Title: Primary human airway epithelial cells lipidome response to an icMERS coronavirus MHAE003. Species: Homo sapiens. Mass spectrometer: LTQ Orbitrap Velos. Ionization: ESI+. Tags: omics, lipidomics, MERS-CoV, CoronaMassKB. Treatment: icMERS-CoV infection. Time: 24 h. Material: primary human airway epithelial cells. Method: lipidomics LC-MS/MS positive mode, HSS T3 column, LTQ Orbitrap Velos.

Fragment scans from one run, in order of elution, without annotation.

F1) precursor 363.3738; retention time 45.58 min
109.127 <275>
121.125 <155>
125.077 <291>
133.177 <122>
135.155 <125>
149.085 <390>
167.208 <100>
177.210 <442>
247.264 <807>
265.307 <187>
307.292 <999>
327.405 <174>
344.402 <180>

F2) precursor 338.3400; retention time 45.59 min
84.113 <676>
151.996 <441>
165.161 <646>
167.170 <613>
184.185 <999>
191.217 <661>
196.143 <446>
197.165 <395>
208.977 <950>
221.200 <576>
241.154 <421>
252.721 <543>
310.661 <482>
322.396 <898>

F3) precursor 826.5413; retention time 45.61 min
513.781 <117>
589.799 <70>
641.805 <289>
686.823 <72>
697.868 <113>
712.852 <95>
725.882 <119>
741.792 <69>
749.707 <68>
752.377 <71>
765.891 <88>
766.958 <197>
767.868 <93>
783.903 <79>
792.882 <239>
798.933 <71>
808.837 <999>
809.794 <164>

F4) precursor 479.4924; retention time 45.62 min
140.870 <175>
406.496 <57>
422.665 <49>
432.663 <101>
433.658 <148>
447.741 <40>
460.667 <640>
461.668 <999>
462.704 <189>

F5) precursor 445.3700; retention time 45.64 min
132.138 <999>
314.341 <347>
341.017 <52>
359.028 <107>
445.367 <200>

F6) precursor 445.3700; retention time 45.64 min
161.110 <57>
189.192 <627>
207.216 <100>
341.118 <46>
429.211 <999>

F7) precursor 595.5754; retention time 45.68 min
253.255 <87>
309.344 <71>
493.422 <66>
507.688 <64>
531.706 <50>
532.709 <68>
535.553 <171>
536.714 <49>
537.593 <172>
539.440 <743>
548.776 <51>
550.723 <55>
559.653 <99>
560.704 <50>
563.788 <89>
576.773 <138>
577.680 <999>
578.704 <340>

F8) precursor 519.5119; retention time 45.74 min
123.167 <65>
151.145 <124>
463.550 <61>
483.660 <92>
501.699 <999>
502.723 <42>

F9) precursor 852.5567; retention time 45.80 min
287.088 <976>
667.896 <175>
686.107 <189>
711.996 <189>
739.872 <140>
740.973 <330>
765.028 <159>
771.782 <170>
790.122 <226>
792.848 <402>
793.892 <377>
794.866 <382>
818.925 <248>
820.884 <149>
822.957 <175>
834.991 <999>
836.026 <281>
842.185 <136>

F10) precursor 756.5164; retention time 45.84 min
95.085 <51>
110.021 <44>
120.966 <157>
138.128 <49>
146.981 <50>
184.073 <796>
207.997 <999>
515.462 <43>
549.485 <304>
571.467 <102>
615.495 <42>

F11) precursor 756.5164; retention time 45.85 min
184.172 <200>
208.020 <367>
491.586 <151>
549.688 <336>
571.816 <199>
615.717 <798>
644.690 <233>
658.717 <209>
669.644 <420>
682.806 <161>
696.742 <89>
697.769 <239>
698.784 <388>
711.668 <83>
713.798 <84>
721.957 <125>
738.781 <999>
739.683 <262>

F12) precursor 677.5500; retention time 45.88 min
184.073 <999>
185.077 <261>
186.077 <110>

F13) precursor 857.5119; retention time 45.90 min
283.137 <999>
283.815 <114>
575.699 <458>
597.723 <622>
615.754 <85>

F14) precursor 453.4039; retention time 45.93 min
96.119 <191>
380.464 <999>
397.433 <220>

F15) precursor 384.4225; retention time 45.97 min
213.068 <999>
241.271 <70>
269.313 <48>
270.717 <81>
286.843 <48>
314.718 <108>
324.660 <126>
329.707 <72>
336.808 <156>
353.713 <54>
367.430 <527>
368.745 <46>

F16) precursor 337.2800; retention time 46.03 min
81.103 <521>
95.133 <739>
99.107 <165>
111.110 <453>
121.161 <275>
123.131 <741>
125.034 <251>
133.130 <190>
135.155 <265>
139.125 <172>
147.168 <222>
149.165 <265>
151.170 <762>
163.156 <300>
179.191 <337>
245.310 <999>
263.298 <865>
281.312 <142>

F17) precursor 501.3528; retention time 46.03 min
333.161 <276>
384.420 <46>
389.224 <999>
390.227 <125>
445.287 <154>

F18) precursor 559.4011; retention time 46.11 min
446.823 <56>
501.744 <70>
502.857 <999>
503.609 <318>
523.780 <41>
540.712 <178>
541.703 <719>
542.674 <95>

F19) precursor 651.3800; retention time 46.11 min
121.065 <144>
149.096 <999>
177.091 <135>
363.171 <256>
419.234 <107>

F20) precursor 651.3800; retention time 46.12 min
149.094 <40>
177.131 <111>
363.335 <132>
419.383 <452>
445.382 <135>
475.416 <470>
529.482 <40>
594.850 <62>
595.520 <999>
633.684 <47>

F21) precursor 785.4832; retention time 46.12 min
184.073 <999>
185.077 <80>
307.109 <83>
363.171 <782>
419.234 <382>
475.297 <78>

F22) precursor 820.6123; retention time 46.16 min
255.309 <999>
255.961 <89>
803.700 <457>

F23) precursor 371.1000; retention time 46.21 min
116.968 <174>
195.036 <999>
268.949 <78>
282.315 <55>
285.009 <173>
300.325 <149>
310.996 <61>
314.305 <43>
329.006 <47>
355.068 <135>

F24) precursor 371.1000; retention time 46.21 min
315.369 <59>
329.132 <111>
355.223 <999>
356.039 <40>

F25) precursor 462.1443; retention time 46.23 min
405.410 <120>
406.431 <46>
445.140 <999>
445.750 <49>

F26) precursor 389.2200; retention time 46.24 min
135.134 <162>
149.194 <167>
333.336 <999>
334.216 <48>
370.690 <44>

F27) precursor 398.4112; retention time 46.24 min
102.091 <112>
268.300 <47>
286.163 <54>
298.310 <45>
299.350 <51>
300.325 <158>
338.343 <116>
338.374 <107>
341.224 <42>
342.226 <127>
350.377 <123>
352.311 <60>
368.388 <999>
380.387 <899>

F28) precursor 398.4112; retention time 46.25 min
342.410 <999>
379.672 <61>
381.463 <434>

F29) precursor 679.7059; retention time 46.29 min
184.073 <999>
185.077 <407>
186.077 <606>
187.081 <164>
340.357 <378>

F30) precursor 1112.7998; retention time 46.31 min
227.200 <948>
255.231 <263>
283.263 <999>

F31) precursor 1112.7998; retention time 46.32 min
227.201 <187>
255.240 <177>
283.293 <999>
1096.059 <209>

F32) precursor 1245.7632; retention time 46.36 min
480.563 <232>
556.727 <174>
584.596 <191>
750.321 <266>
881.573 <179>
936.938 <182>
940.918 <333>
1020.857 <178>
1043.084 <335>
1078.303 <261>
1104.126 <501>
1116.241 <226>
1132.199 <280>
1134.420 <821>
1139.913 <227>
1165.271 <201>
1173.195 <169>
1228.295 <999>

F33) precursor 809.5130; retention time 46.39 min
184.180 <202>
572.813 <173>
600.717 <147>
624.740 <384>
667.728 <130>
668.843 <599>
697.758 <122>
711.924 <134>
724.822 <513>
733.953 <121>
749.870 <305>
750.812 <511>
751.906 <305>
773.938 <133>
775.873 <140>
791.036 <145>
791.905 <999>
792.849 <228>

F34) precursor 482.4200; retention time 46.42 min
418.422 <62>
434.417 <999>
435.421 <177>
482.421 <184>

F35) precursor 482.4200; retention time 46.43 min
282.355 <55>
421.660 <70>
423.657 <52>
433.683 <54>
446.476 <45>
463.859 <269>
464.797 <999>
467.455 <55>

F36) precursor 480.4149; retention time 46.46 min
417.420 <85>
433.415 <999>
434.418 <355>
480.415 <303>

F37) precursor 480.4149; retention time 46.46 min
140.177 <999>
141.162 <433>
197.143 <84>
271.302 <170>
361.422 <147>
383.390 <934>
403.428 <80>
405.652 <93>
408.653 <120>
417.685 <500>
425.501 <482>
445.702 <107>
448.683 <184>
451.519 <133>
452.755 <105>
453.699 <204>
464.533 <406>

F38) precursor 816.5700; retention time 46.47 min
133.086 <49>
184.073 <877>
185.077 <51>
236.238 <52>
252.268 <128>
264.268 <999>
282.277 <100>
476.480 <70>
492.477 <55>

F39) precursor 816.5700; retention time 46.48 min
184.091 <215>
437.479 <67>
461.283 <179>
463.252 <221>
631.701 <999>
697.771 <173>
702.893 <78>
703.916 <77>
704.838 <217>
718.664 <81>
756.797 <80>
758.893 <77>
780.818 <103>
782.827 <201>
784.961 <72>
798.322 <70>
798.926 <745>
799.869 <229>

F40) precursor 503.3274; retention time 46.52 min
391.202 <53>
419.233 <181>
446.288 <52>
447.264 <999>
503.326 <667>

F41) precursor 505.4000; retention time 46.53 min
448.501 <273>
449.457 <999>
459.699 <58>
469.673 <69>
473.672 <42>
486.709 <93>

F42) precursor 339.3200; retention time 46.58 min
83.098 <217>
95.131 <412>
121.165 <309>
125.149 <198>
135.141 <266>
139.141 <172>
153.175 <260>
163.195 <263>
165.216 <150>
167.115 <179>
171.220 <420>
185.145 <458>
185.818 <155>
227.289 <643>
247.292 <676>
279.330 <400>
283.350 <999>
322.314 <654>

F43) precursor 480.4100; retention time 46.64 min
140.143 <362>
141.146 <30>
433.414 <263>
480.414 <999>

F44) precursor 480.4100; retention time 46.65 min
123.140 <64>
383.463 <97>
389.673 <51>
396.660 <49>
407.684 <113>
408.692 <91>
417.453 <155>
420.656 <161>
421.734 <98>
436.694 <77>
444.727 <72>
447.673 <130>
452.761 <122>
461.653 <999>
464.535 <120>

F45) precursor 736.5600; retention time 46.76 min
184.167 <44>
390.412 <89>
549.680 <175>
550.696 <252>
551.689 <999>
595.686 <44>
677.679 <93>
678.711 <355>
691.698 <44>
693.389 <49>
718.063 <66>
718.808 <210>
719.803 <60>

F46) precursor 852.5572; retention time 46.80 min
384.653 <149>
549.685 <236>
630.752 <137>
667.841 <130>
697.036 <295>
697.818 <243>
698.829 <183>
701.782 <193>
713.930 <159>
723.722 <140>
740.813 <272>
765.725 <206>
792.727 <212>
793.934 <266>
794.920 <169>
820.859 <214>
834.851 <999>
843.778 <131>

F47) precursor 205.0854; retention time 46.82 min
83.088 <327>
107.144 <656>
133.079 <70>
134.047 <241>
135.155 <999>
135.961 <358>
145.056 <236>
147.168 <348>
162.180 <517>
164.107 <288>
188.241 <973>

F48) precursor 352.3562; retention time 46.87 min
95.112 <88>
121.148 <82>
125.147 <177>
135.170 <94>
137.173 <82>
151.190 <119>
156.182 <248>
170.196 <552>
178.045 <51>
181.171 <59>
266.202 <78>
293.344 <89>
297.371 <66>
306.703 <57>
317.291 <131>
334.360 <999>

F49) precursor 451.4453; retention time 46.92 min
95.133 <74>
109.135 <183>
111.123 <142>
123.128 <253>
125.129 <157>
137.108 <129>
139.107 <103>
151.196 <362>
165.205 <185>
179.222 <119>
193.232 <277>
205.239 <66>
207.248 <96>
293.311 <83>
307.374 <92>
395.457 <999>
415.510 <463>
432.523 <413>

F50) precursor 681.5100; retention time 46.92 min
125.000 <54>
184.073 <999>
185.076 <403>
186.077 <313>
187.080 <41>

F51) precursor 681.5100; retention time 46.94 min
184.131 <999>
185.103 <409>
186.135 <243>
663.805 <67>

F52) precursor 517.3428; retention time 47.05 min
405.494 <49>
419.484 <54>
461.495 <94>
475.445 <999>
498.705 <50>

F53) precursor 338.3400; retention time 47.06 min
80.976 <50>
98.130 <312>
100.091 <155>
109.047 <85>
163.115 <48>
194.173 <57>
236.271 <49>
237.943 <83>
254.317 <152>
282.285 <68>
293.082 <54>
321.379 <999>

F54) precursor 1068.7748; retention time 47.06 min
227.200 <503>
255.231 <999>
283.263 <523>

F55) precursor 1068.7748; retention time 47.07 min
227.234 <294>
255.311 <999>
283.332 <786>
283.986 <85>
1051.960 <168>

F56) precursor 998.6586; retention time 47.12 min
494.703 <343>
512.665 <999>
674.709 <312>
836.850 <396>
886.067 <65>
968.456 <43>
980.879 <122>
982.023 <52>

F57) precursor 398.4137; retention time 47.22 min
282.315 <317>
284.331 <45>
300.325 <68>
310.309 <64>
324.361 <187>
338.376 <125>
350.376 <48>
354.371 <93>
356.387 <327>
368.388 <375>
380.387 <999>

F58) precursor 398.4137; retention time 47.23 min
113.137 <180>
283.224 <326>
295.362 <44>
309.823 <43>
310.665 <57>
352.653 <210>
353.870 <64>
356.663 <999>
370.678 <109>
379.651 <482>

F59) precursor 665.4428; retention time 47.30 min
420.662 <82>
533.711 <73>
541.738 <59>
553.383 <110>
591.806 <46>
605.725 <90>
607.568 <999>
608.706 <404>
609.599 <793>
619.154 <42>
631.250 <80>
635.870 <43>
646.738 <220>
647.778 <342>
648.758 <80>

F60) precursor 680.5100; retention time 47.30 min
184.073 <999>
185.076 <243>
186.077 <127>

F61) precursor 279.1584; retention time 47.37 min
149.058 <151>
205.105 <999>

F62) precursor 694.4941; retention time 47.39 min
184.073 <999>
495.265 <388>
551.328 <171>
607.394 <41>
658.624 <42>

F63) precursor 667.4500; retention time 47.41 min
311.292 <52>
509.207 <376>
535.467 <48>
555.248 <134>
565.269 <727>
607.526 <73>
611.310 <84>
621.332 <999>

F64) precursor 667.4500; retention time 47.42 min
555.355 <47>
565.455 <81>
607.721 <78>
608.629 <45>
609.646 <48>
611.444 <683>
612.258 <45>
621.506 <999>
648.811 <56>
649.729 <104>

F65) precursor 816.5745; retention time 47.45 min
184.230 <269>
210.249 <787>
211.089 <70>
441.352 <70>
534.587 <57>
562.544 <64>
599.682 <102>
631.874 <809>
675.882 <73>
703.828 <59>
704.913 <121>
757.877 <65>
758.888 <59>
780.913 <117>
782.810 <493>
798.248 <96>
798.872 <999>
799.791 <152>

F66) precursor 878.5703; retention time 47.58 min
287.034 <987>
461.452 <111>
507.777 <119>
575.761 <120>
576.740 <130>
615.759 <220>
738.806 <103>
745.484 <105>
766.939 <268>
791.770 <160>
793.737 <122>
818.994 <366>
819.781 <136>
820.909 <361>
846.955 <136>
859.855 <251>
860.906 <999>
861.721 <331>

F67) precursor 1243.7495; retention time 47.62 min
730.711 <51>
829.070 <50>
889.821 <60>
929.941 <99>
930.825 <85>
953.126 <50>
972.909 <50>
986.137 <124>
992.896 <54>
1053.181 <58>
1065.987 <99>
1131.720 <123>
1156.552 <57>
1157.329 <57>
1182.225 <61>
1184.228 <59>
1198.314 <67>
1226.101 <999>

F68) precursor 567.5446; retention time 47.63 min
507.675 <86>
509.727 <290>
510.881 <61>
511.551 <327>
522.738 <72>
531.716 <48>
535.783 <61>
548.788 <198>
549.691 <999>
550.669 <200>

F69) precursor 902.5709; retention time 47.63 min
133.086 <64>
184.073 <60>
199.169 <47>
227.200 <999>
228.203 <210>
255.233 <58>
463.220 <56>
817.494 <99>

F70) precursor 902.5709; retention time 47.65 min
227.264 <894>
287.096 <345>
548.601 <106>
647.488 <159>
648.696 <150>
717.922 <404>
785.836 <115>
789.931 <246>
790.871 <137>
817.787 <999>
842.986 <162>
844.918 <291>
868.396 <107>
870.952 <153>
873.218 <164>
884.113 <343>
884.898 <817>
885.772 <140>

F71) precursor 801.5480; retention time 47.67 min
184.153 <505>
219.275 <533>
463.499 <108>
629.832 <78>
660.637 <143>
689.862 <189>
714.755 <80>
727.881 <82>
728.748 <83>
741.904 <180>
742.817 <124>
743.857 <127>
765.839 <114>
767.832 <75>
769.951 <87>
782.968 <98>
783.898 <999>
784.798 <190>

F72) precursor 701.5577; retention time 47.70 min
184.136 <999>
641.606 <166>
642.622 <87>
683.772 <142>

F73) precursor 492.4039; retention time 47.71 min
447.484 <999>

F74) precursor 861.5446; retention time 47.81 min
479.431 <161>
497.504 <168>
501.510 <137>
575.858 <108>
579.415 <136>
599.521 <139>
600.848 <107>
601.789 <999>
611.783 <117>
619.750 <140>
676.950 <414>
749.981 <110>
776.852 <133>
801.898 <142>
803.740 <113>
842.927 <163>
843.878 <876>
844.925 <281>
